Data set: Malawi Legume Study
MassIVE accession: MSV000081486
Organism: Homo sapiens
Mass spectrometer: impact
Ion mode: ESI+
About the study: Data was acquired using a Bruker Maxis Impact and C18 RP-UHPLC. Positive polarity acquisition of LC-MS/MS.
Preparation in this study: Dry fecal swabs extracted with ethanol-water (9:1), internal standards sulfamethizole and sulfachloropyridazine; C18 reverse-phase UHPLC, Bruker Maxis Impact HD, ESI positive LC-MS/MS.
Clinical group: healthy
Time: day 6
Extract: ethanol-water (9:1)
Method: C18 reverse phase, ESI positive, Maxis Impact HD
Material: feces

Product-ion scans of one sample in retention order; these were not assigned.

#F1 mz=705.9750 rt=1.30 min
strong (>30%): 644.011
medium (5-30%): 255.934 334.051 383.822 582.022 602.013 614.390 645.020 685.981
weak (<5%): 180.974 265.959 387.050 474.961 504.599 514.130 602.978 622.017 646.021

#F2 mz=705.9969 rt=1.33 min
strong (>30%): 644.011
medium (5-30%): 356.947 403.854 582.007 602.022 603.021 622.016 644.093 645.012 685.984
weak (<5%): 222.909 222.964 272.932 282.831 348.932 391.971 504.805 641.497

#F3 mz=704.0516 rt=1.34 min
strong (>30%): 644.009
medium (5-30%): 84.961 241.959 257.151 286.015 290.014 290.919 316.063 382.887 531.314 533.949 555.772 595.550 602.027 603.051 622.030 643.820 643.915

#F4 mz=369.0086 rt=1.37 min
strong (>30%): 110.106 168.972 247.936 260.086 265.942 271.935 287.269 302.932 309.957 318.274 328.139 339.193 339.225 349.011 351.008 357.228 365.369 366.887

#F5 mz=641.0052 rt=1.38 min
strong (>30%): 602.025 641.003
medium (5-30%): 207.985 254.925 276.982 323.132 351.961 391.977 395.977 455.980 518.003 530.902 541.996 571.146 579.944 582.014 603.012 631.197

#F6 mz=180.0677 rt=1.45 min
strong (>30%): 105.032
medium (5-30%): 96.053 104.861 106.038 146.039 155.033 157.963 161.981
weak (<5%): 84.959 138.964

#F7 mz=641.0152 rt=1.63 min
strong (>30%): 602.021
medium (5-30%): 230.923 258.915 303.683 332.939 376.974 393.979 429.026 455.984 497.990 510.054 518.002 562.014 582.029 583.006 601.925 603.014 617.969

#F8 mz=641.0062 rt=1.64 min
strong (>30%): 602.027 641.001
medium (5-30%): 269.742 318.999 518.008 562.012 582.022 608.988 617.973 622.000
weak (<5%): 206.971 267.996 453.927 457.906 463.497 499.250 539.963 566.044

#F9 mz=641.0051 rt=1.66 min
strong (>30%): 602.030 641.004
medium (5-30%): 227.933 331.955 375.988 393.928 393.973 435.983 457.975 500.006 518.017 538.008 539.001 562.040 582.014 603.020 621.974 622.020

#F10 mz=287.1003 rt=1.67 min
strong (>30%): 287.103
medium (5-30%): 102.972 111.119 137.046 163.003 182.948 210.047 228.788 233.078 240.900 246.016 247.011 250.944 272.082 275.015 282.023 283.024 285.286

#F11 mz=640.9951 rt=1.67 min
strong (>30%): 602.020 640.999
medium (5-30%): 125.990 247.927 314.015 327.042 348.996 380.020 392.015 393.976 411.221 413.138 415.987 481.993 502.988 518.012 603.026 631.010

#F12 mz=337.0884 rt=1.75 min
strong (>30%): 193.026 193.058 213.027 269.081 270.906 289.184 292.076 292.880 294.923 295.200 296.985 302.922 303.122 304.092 313.206 332.221 335.089 335.163

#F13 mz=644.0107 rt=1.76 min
strong (>30%): 641.004 644.011
medium (5-30%): 602.025 641.502
weak (<5%): 349.004 393.970 403.191 455.985 477.992 518.002 540.007 542.002 582.022 601.936 603.024 637.961 637.986 642.016

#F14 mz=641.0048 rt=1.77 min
strong (>30%): 602.016 641.000
medium (5-30%): 188.008 311.127 364.017 386.726 393.991 456.540 517.834 519.998 540.139 542.001 562.009 582.018 583.004 603.027 605.146 637.966

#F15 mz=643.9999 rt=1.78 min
strong (>30%): 602.019 641.002
medium (5-30%): 265.330 270.001 290.920 384.964 518.008 539.998 557.035 603.026 640.826 641.505 641.999
weak (<5%): 270.955 332.936 393.976 559.950 602.249

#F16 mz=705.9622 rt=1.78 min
strong (>30%): 644.015 705.972
medium (5-30%): 398.033 474.073 602.023 622.029 643.885 645.009
weak (<5%): 288.926 291.946 358.898 378.787 387.938 428.129 433.990 539.016 628.609 686.002

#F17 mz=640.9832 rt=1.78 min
strong (>30%): 602.015 603.023
medium (5-30%): 202.022 246.920 318.704 373.950 413.974 490.526 517.990 540.029 552.437 562.007 582.031 582.239 595.992 617.981 625.217 638.015

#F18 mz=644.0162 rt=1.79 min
strong (>30%): 644.010
medium (5-30%): 602.023 641.006 641.517
weak (<5%): 125.828 247.931 290.930 393.977 518.002 540.050 543.435 563.014 582.018 597.945 603.030 622.030 640.903 641.995

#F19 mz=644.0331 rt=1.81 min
strong (>30%): 641.005
medium (5-30%): 372.969 540.005 582.029 601.959 602.026 603.037 621.930 641.502 641.991
weak (<5%): 246.918 352.941 393.965 501.987 537.965 539.943 541.991 579.775

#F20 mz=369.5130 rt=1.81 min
strong (>30%): 113.988 120.977 147.122 161.136 169.107 207.073 233.069 247.929 250.860 274.139 281.004 307.203 318.691 318.989 327.816 341.231 349.002 364.231

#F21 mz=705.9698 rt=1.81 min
strong (>30%): 644.011
medium (5-30%): 582.008 602.027 645.008
weak (<5%): 278.148 359.905 456.003 603.026 622.009 622.044 646.015 677.987 679.954

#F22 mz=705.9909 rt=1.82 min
strong (>30%): 644.012 705.982
medium (5-30%): 423.484 582.021 602.030 603.029 645.016 685.977
weak (<5%): 275.976 297.092 501.996 520.621 569.974 583.027 623.037 631.820 643.937 677.945

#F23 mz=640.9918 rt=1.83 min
strong (>30%): 582.022 602.021
medium (5-30%): 168.003 236.015 270.923 290.008 311.951 331.956 415.976 456.004 482.911 517.994 522.889 540.016 567.597 601.799 617.977 637.976

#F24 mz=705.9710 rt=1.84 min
strong (>30%): 644.013 645.013 705.980
medium (5-30%): 248.977 346.900 350.944 393.097 404.012 414.954 436.312 477.988 492.914 493.914 602.029 603.020 622.019 641.003 677.994

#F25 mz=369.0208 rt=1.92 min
strong (>30%): 97.103 125.975 148.110 180.017 244.901 245.940 247.937 254.051 302.976 316.959 320.988 327.195 330.009 337.398 338.006 338.999 339.228 358.009

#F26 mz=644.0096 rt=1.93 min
strong (>30%): 641.005 644.013
medium (5-30%): 602.017 641.508
weak (<5%): 140.052 183.951 209.977 248.918 270.919 273.906 329.960 331.957 415.066 518.011 573.996 582.014 603.032 642.010

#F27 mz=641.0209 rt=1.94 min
strong (>30%): 267.946 602.023 603.027
medium (5-30%): 94.875 239.932 271.009 309.958 342.041 379.975 447.150 454.025 501.977 518.010 533.510 562.010 597.959 603.851 638.623

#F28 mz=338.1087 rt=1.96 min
strong (>30%): 338.109
medium (5-30%): 158.932 223.027 250.989 252.033 259.111 265.135 273.962 308.886 313.188 327.299 331.215 333.217 335.880 336.046 336.137

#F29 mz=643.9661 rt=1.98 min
strong (>30%): 602.023 641.005 641.504
medium (5-30%): 579.991 603.017 615.968 640.898 642.015
weak (<5%): 233.978 288.905 413.325 457.983 467.355 475.981 489.462 517.998 603.551 604.012

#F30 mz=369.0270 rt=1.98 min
strong (>30%): 97.062 163.146 165.160 228.903 237.133 247.897 247.932 249.100 266.926 269.938 277.990 278.102 297.953 331.929 338.730 344.894 349.002 358.002

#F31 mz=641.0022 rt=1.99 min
strong (>30%): 602.023 641.004
medium (5-30%): 373.970 377.158 393.959 518.008 540.007 562.011 582.020 601.974 603.019 604.017 622.021 637.981
weak (<5%): 188.008 296.937 346.786 353.958

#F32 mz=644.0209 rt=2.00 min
strong (>30%): 602.023 641.005 641.504
medium (5-30%): 212.919 267.941 288.982 477.999 518.008 540.005 562.017 582.021 603.020 637.973 641.155 641.256
weak (<5%): 247.928 469.517 519.889

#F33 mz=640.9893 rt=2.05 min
strong (>30%): 602.019
medium (5-30%): 180.973 213.124 217.106 309.988 342.889 454.917 510.688 522.888 526.378 542.005 555.983 556.898 562.011 582.014 603.027 622.045 637.976

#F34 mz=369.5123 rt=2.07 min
strong (>30%): 109.100 143.082 215.188 237.087 251.092 263.926 276.988 285.959 288.936 311.029 318.995 328.992 331.950 339.021 339.216 348.684 349.390 354.088

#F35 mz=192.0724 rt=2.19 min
strong (>30%): 146.059
medium (5-30%): 132.046 135.044 146.142 147.061 166.075 174.053 175.057 181.080
weak (<5%): 148.061 190.085

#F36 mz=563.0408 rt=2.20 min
strong (>30%): 293.014
medium (5-30%): 294.021 295.009 311.029 344.995 363.005
weak (<5%): 195.972 223.160 273.028 326.973 334.035 337.947 377.029 382.012 413.201 417.104 487.581 490.988

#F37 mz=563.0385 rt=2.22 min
strong (>30%): 293.015
medium (5-30%): 290.011 294.015 295.010 311.021
weak (<5%): 518.904

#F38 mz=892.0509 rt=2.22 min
strong (>30%): 271.032 622.029
medium (5-30%): 156.011 273.028 623.032
weak (<5%): 272.037 540.014 558.026 621.944

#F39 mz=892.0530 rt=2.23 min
strong (>30%): 271.033 622.028
medium (5-30%): 156.011 272.034 539.999 621.950 623.033
weak (<5%): 245.932 351.967 413.991

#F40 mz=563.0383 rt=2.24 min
strong (>30%): 293.013
medium (5-30%): 247.021 271.034 274.031 290.014 292.964 294.021 295.004 296.094 345.007 357.010 357.943 391.060 395.057 402.991 454.510 465.501 504.103

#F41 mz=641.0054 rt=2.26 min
strong (>30%): 602.019 641.008
medium (5-30%): 246.928 311.952 347.067 373.967 455.993 496.118 518.000 541.023 551.974 562.010 579.964 582.014 603.032 637.947
weak (<5%): 333.089 583.022

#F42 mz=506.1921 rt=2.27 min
strong (>30%): 269.132 315.133 478.195 506.194
medium (5-30%): 119.050 136.076 146.065 150.059 316.135 316.163 339.930 374.148 413.975 433.184 461.186 464.925 486.277 498.928

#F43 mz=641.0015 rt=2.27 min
strong (>30%): 602.018 641.003
medium (5-30%): 331.954 371.973 389.055 455.988 519.958 520.005 538.005 540.004 558.406 562.015 582.010 601.973 603.019 603.044 607.241 637.998

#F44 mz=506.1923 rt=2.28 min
strong (>30%): 315.134 478.210 506.194
medium (5-30%): 119.055 119.070 133.063 162.921 254.112 269.129 316.130 346.143 434.188 443.188 461.165 464.990 480.207 489.155 504.148

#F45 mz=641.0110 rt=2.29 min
strong (>30%): 602.022 641.005
medium (5-30%): 288.927 311.960 348.750 475.973 477.980 538.024 562.011 582.001 597.974 622.044
weak (<5%): 125.979 482.429 563.002 568.860 583.433 603.026

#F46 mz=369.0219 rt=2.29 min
strong (>30%): 100.974 136.926 195.113 218.945 240.076 286.944 297.989 308.002 308.988 315.199 327.961 339.002 340.998 348.012 348.674 348.999 350.015 351.410

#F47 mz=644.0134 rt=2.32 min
strong (>30%): 644.008
medium (5-30%): 582.002 602.027 603.023 641.000 641.506
weak (<5%): 238.042 272.934 289.942 333.954 395.990 481.051 482.257 485.193 500.894 517.900 540.007 640.870

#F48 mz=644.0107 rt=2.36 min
strong (>30%): 640.998 644.012
medium (5-30%): 582.010 602.021 641.515
weak (<5%): 109.061 212.916 248.919 307.127 331.970 332.941 355.968 455.991 538.041 603.034 619.965 640.880 642.007

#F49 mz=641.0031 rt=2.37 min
strong (>30%): 602.022 641.006
medium (5-30%): 110.068 191.059 289.938 310.148 330.008 331.956 393.974 453.988 477.987 531.745 562.014 582.013 603.021 603.129 622.008 637.905

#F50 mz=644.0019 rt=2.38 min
strong (>30%): 641.001 644.009
medium (5-30%): 455.995 602.018 641.502 642.010
weak (<5%): 227.122 249.961 265.943 284.820 289.998 310.176 478.006 497.996 540.001 582.016 601.946 637.962

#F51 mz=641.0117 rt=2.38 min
strong (>30%): 602.020 641.006
medium (5-30%): 226.977 248.912 287.892 319.001 333.950 336.964 339.922 350.007 437.980 456.001 494.971 539.998 579.939 582.014 622.003 637.985

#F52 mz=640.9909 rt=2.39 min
strong (>30%): 602.020 603.025 637.980
medium (5-30%): 95.941 205.041 206.968 250.917 272.941 287.954 325.206 394.968 395.973 518.001 522.007 562.002 583.016 615.981 638.993

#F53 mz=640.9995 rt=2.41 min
strong (>30%): 602.019 641.004
medium (5-30%): 149.946 176.015 204.975 213.046 223.022 308.992 348.006 387.002 453.992 473.565 478.007 519.999 582.011 603.022 632.089 637.978

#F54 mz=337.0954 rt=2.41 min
strong (>30%): 162.097 178.047 187.017 190.082 204.123 221.942 233.127 236.877 258.124 272.137 272.927 273.152 273.953 311.194 316.034 317.235 331.216 334.085

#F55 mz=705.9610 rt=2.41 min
strong (>30%): 602.022 644.008
medium (5-30%): 98.012 307.997 378.161 394.989 398.000 422.146 467.219 475.581 574.909 624.769 630.181 631.983 643.895 645.010 649.987 685.966

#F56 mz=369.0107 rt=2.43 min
strong (>30%): 138.988 141.118 147.121 212.915 235.027 247.932 277.058 307.966 313.942 317.955 324.066 337.680 339.006 339.219 349.004 355.950 357.829 358.000

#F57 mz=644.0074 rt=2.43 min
strong (>30%): 641.001 644.009
medium (5-30%): 562.007 602.026 622.045 641.505 642.007
weak (<5%): 290.925 373.233 414.429 518.004 536.370 540.009 541.011 582.001 598.042 631.782 637.978

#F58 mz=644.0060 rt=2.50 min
strong (>30%): 602.022 641.011 644.007
medium (5-30%): 582.021 603.014 641.514
weak (<5%): 243.941 247.944 274.929 415.971 478.969 517.998 520.012 522.651 562.005 601.968 637.966 642.038

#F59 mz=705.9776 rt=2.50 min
strong (>30%): 644.009 705.988
medium (5-30%): 88.114 235.059 248.940 316.041 337.168 350.976 358.093 405.000 481.985 518.011 531.297 582.020 602.024 622.029 644.992 646.020

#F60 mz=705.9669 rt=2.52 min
strong (>30%): 644.008
medium (5-30%): 83.022 113.949 299.101 403.471 466.985 495.936 518.002 564.584 602.012 602.719 622.036 623.026 632.450 633.792 640.999 645.016 646.013

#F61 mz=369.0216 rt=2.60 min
strong (>30%): 173.134 193.985 229.926 245.938 247.930 280.167 295.949 304.071 313.945 315.897 338.679 339.024 341.237 348.727 349.010 353.852 358.025
medium (5-30%): 226.044

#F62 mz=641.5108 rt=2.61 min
strong (>30%): 582.025 602.023
medium (5-30%): 171.953 183.962 185.950 245.937 268.930 296.939 435.993 439.967 459.979 518.006 522.006 562.013 577.966 603.034 622.030 637.972

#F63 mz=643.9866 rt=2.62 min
strong (>30%): 602.021 641.005
medium (5-30%): 210.925 274.936 290.923 332.955 376.977 447.941 518.010 521.986 540.005 553.641 582.025 603.035 617.957 637.973 641.454 641.510

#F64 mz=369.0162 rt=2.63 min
strong (>30%): 198.968 229.923 245.932 247.935 247.988 285.944 289.975 297.995 305.954 313.941 316.176 318.660 328.009 339.213 349.010 351.338 360.029 367.138

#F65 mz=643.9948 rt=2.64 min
strong (>30%): 602.027 641.005
medium (5-30%): 185.946 308.996 381.205 493.988 500.007 538.012 540.007 562.014 582.021 583.020 603.038 617.962 637.968 641.505 641.998 642.249

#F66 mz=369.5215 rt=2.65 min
strong (>30%): 122.026 247.932 336.115 338.002 339.999 348.001 352.200 355.951
medium (5-30%): 188.964 201.007 219.986 269.957 307.093 332.168 338.694 348.723 350.004 355.003

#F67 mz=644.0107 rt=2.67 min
strong (>30%): 644.010
medium (5-30%): 602.021 641.001 641.512 642.008
weak (<5%): 243.926 246.922 247.934 287.942 341.146 346.959 381.054 466.108 489.327 538.007 583.381 603.022 622.126

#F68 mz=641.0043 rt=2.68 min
strong (>30%): 602.023 641.003
medium (5-30%): 379.070 390.976 393.963 434.136 435.027 451.051 452.896 473.501 497.972 538.014 540.014 574.035 582.025 582.995 601.956 603.032

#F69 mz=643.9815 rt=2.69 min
strong (>30%): 602.020 641.002 641.495
medium (5-30%): 206.973 239.957 247.937 248.918 311.945 352.944 396.011 540.000 542.000 562.008 582.007 603.011 604.015 637.973 642.203

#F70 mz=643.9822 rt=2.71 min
strong (>30%): 602.025 603.027 640.999 641.506
medium (5-30%): 210.143 288.928 304.860 309.901 324.875 393.979 518.013 522.009 540.021 542.012 582.008 598.959 617.972 623.422

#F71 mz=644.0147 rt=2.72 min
strong (>30%): 644.011
medium (5-30%): 582.008 602.028 641.008 641.506
weak (<5%): 269.933 270.945 271.133 283.994 317.364 375.050 469.659 538.015 542.012 557.948 603.036 604.032 642.006

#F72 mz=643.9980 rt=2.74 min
strong (>30%): 602.021 641.005
medium (5-30%): 200.032 204.972 275.147 324.087 369.048 369.906 438.976 457.005 476.294 512.186 522.005 540.005 550.389 582.012 603.019 641.512

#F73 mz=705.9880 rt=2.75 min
strong (>30%): 602.021 644.012 705.981
medium (5-30%): 204.932 272.146 293.057 302.103 336.815 357.683 361.714 491.104 518.981 583.018 608.786 641.000 645.011 686.224 704.470

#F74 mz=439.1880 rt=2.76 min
strong (>30%): 147.045 292.200 439.190
medium (5-30%): 125.994 146.168 191.071 197.081 201.057 204.101 248.757 256.064 257.063 263.071 274.199 278.946 298.112 315.134 323.087
